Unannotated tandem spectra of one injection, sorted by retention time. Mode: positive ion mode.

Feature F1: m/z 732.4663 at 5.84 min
732.4677 (100), 672.4462 (18), 624.4371 (3), 560.3174 (8), 324.1814 (7), 306.1690 (20), 288.1600 (8), 279.1599 (3), 260.1646 (13), 242.1544 (13)

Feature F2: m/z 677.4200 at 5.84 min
677.4246 (100), 617.4036 (22), 565.3018 (2), 505.2777 (21), 406.9699 (2), 393.1544 (7), 279.0864 (7), 251.0917 (2), 233.0818 (3), 165.1843 (2)

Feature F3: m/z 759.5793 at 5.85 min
759.5777 (100), 669.0052 (3), 647.4501 (20), 619.0410 (3), 593.8492 (3), 582.0280 (3), 535.3260 (14), 291.1411 (3), 95.9764 (2), 87.0044 (2)

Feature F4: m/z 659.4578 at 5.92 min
659.4568 (100), 599.4393 (57), 577.4568 (13), 487.3113 (10), 465.3321 (18), 381.2755 (13), 353.2081 (20), 269.1494 (41), 223.1442 (27), 139.1229 (5)

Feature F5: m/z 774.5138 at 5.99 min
774.5132 (100), 714.4911 (15), 602.3669 (5), 352.1752 (5), 334.1649 (17), 306.1705 (9), 288.1590 (22), 270.1494 (10), 260.1645 (16), 242.1546 (6)

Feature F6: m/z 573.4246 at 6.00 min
573.4256 (59), 532.2654 (100), 335.1871 (5), 286.7252 (5), 247.1041 (7), 207.0529 (6), 153.1792 (5)

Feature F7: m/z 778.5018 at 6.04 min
778.5018 (100), 718.4832 (26), 696.5101 (9), 636.4888 (10), 524.3559 (11), 366.2275 (7), 310.1650 (8), 277.1054 (8), 254.1016 (10), 208.0968 (12)

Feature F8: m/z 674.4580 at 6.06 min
674.4605 (100), 421.2549 (4), 335.2189 (5), 322.2133 (3), 312.1423 (3), 294.1341 (5), 293.1717 (17), 250.1434 (32), 237.1099 (32), 208.1336 (17)

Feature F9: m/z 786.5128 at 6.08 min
786.5142 (100), 726.4915 (14), 364.1762 (9), 346.1663 (25), 328.1547 (9), 318.1707 (11), 300.1577 (19), 282.1489 (21), 272.1650 (8), 254.1541 (17)

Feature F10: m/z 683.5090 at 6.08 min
571.3737 (4), 542.7679 (4), 519.3663 (100), 407.2398 (7), 335.2182 (4), 308.1480 (29), 262.1437 (4), 216.1401 (14), 145.0409 (4), 119.0901 (4)

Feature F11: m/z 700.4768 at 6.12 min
700.4771 (100), 640.4542 (12), 588.3521 (4), 528.3304 (8), 416.2017 (4), 320.1488 (19), 302.1384 (5), 274.1439 (6), 256.1337 (8), 246.1490 (4)

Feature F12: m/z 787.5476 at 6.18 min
787.5450 (100), 753.6885 (6), 753.1573 (6), 727.5179 (22), 615.3895 (6), 405.3620 (5), 371.3954 (5), 361.2133 (11), 271.1573 (5), 105.0729 (5)

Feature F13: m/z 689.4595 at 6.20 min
689.4611 (100), 577.3348 (8), 517.3130 (2), 477.8614 (2), 323.3746 (2), 309.1329 (13), 281.1382 (2), 263.1282 (8), 249.1120 (2), 235.1327 (14)

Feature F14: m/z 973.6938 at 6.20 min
973.6974 (100), 710.6570 (6), 351.1078 (38), 333.0972 (12), 305.1013 (35), 287.0910 (24), 259.0966 (13), 245.0808 (31), 241.0865 (9), 211.8077 (7)

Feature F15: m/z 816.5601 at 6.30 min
816.5601 (100), 756.5459 (8), 644.4107 (9), 553.4209 (5), 545.8954 (6), 362.1601 (23), 302.1383 (6), 293.1714 (19), 211.8876 (5), 152.9756 (5)

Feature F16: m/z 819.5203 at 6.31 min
819.5224 (100), 759.5027 (11), 323.1121 (34), 305.1011 (34), 287.0900 (9), 277.1072 (12), 259.0967 (48), 241.0848 (8), 231.1024 (26), 213.0913 (32)

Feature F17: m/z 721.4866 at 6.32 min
721.4849 (100), 323.2134 (5), 267.0869 (18), 249.0763 (26), 221.0809 (25), 190.0477 (5), 165.8812 (5), 81.8986 (4)

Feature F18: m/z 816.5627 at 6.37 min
816.5598 (100), 391.2825 (21), 320.1480 (7), 293.1723 (42), 90.9327 (5)

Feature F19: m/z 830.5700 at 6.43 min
830.5753 (100), 770.5519 (11), 650.7275 (2), 575.3577 (2), 334.1646 (9), 316.1535 (3), 306.1706 (8), 288.1595 (10), 270.1496 (4), 260.1650 (3)

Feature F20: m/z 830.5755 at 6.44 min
830.5764 (100), 770.5568 (13), 658.4308 (7), 334.1662 (9), 316.1548 (10), 306.1705 (8), 288.1604 (17), 270.1485 (13), 260.1642 (13), 242.1547 (9)

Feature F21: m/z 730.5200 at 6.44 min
730.5236 (100), 706.1464 (2), 618.3975 (3), 477.3217 (16), 417.2992 (3), 391.2822 (19), 312.1435 (12), 294.1339 (20), 230.1165 (2), 220.1354 (2)

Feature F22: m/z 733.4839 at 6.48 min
733.4871 (100), 673.4647 (16), 297.0972 (12), 279.0869 (35), 261.0763 (5), 251.0909 (12), 237.0761 (18), 233.0812 (19), 205.0873 (3), 187.0761 (5)

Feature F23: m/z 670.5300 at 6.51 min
327.1428 (16), 309.1335 (37), 271.0816 (8), 253.0708 (100), 250.9622 (5), 235.0609 (11), 209.0811 (11), 207.0657 (7), 181.0494 (47), 163.0757 (18)

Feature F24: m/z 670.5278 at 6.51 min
615.7092 (3), 383.2072 (4), 327.1435 (17), 309.1328 (38), 253.0710 (100), 235.0599 (18), 209.0809 (23), 207.0658 (16), 181.0497 (41), 163.0759 (25)

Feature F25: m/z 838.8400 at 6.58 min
526.3794 (4), 465.7608 (3), 430.9142 (14), 362.9283 (28), 226.9517 (100), 158.9643 (59), 137.9928 (3), 90.9768 (29)

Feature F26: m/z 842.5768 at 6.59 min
842.5773 (100), 782.5551 (10), 364.1782 (7), 346.1663 (24), 328.1554 (9), 318.1700 (12), 300.1591 (16), 282.1493 (11), 272.1658 (7), 254.1545 (10)

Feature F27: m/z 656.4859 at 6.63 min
656.4873 (100), 544.3627 (26), 514.4610 (2), 447.1529 (1), 432.2343 (14), 370.2371 (2), 320.1122 (3), 302.1011 (2), 223.8204 (1), 154.2034 (1)

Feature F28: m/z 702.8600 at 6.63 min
623.2880 (3), 362.9280 (22), 226.9519 (100), 158.9642 (50), 90.9767 (36)

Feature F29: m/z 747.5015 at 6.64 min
747.5006 (44), 687.4827 (4), 269.1024 (11), 251.0917 (100), 233.0812 (16), 223.0975 (6), 205.0863 (36), 189.0917 (8), 177.0916 (5), 161.0966 (8)

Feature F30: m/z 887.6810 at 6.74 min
775.5344 (90), 664.8365 (8), 663.4079 (46), 645.3447 (100), 551.2782 (13), 533.2687 (13), 405.1360 (12), 299.2585 (9), 297.7636 (8), 85.0282 (11)

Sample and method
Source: Bacillus subtilis
Instrument: Q Exactive
Study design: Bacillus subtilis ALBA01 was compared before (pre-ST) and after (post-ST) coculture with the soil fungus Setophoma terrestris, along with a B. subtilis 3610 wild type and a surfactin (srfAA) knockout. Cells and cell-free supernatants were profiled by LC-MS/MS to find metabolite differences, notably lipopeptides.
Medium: LB
Material: whole cells
Data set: Bacilus subtilis fungus interaction II
Accession: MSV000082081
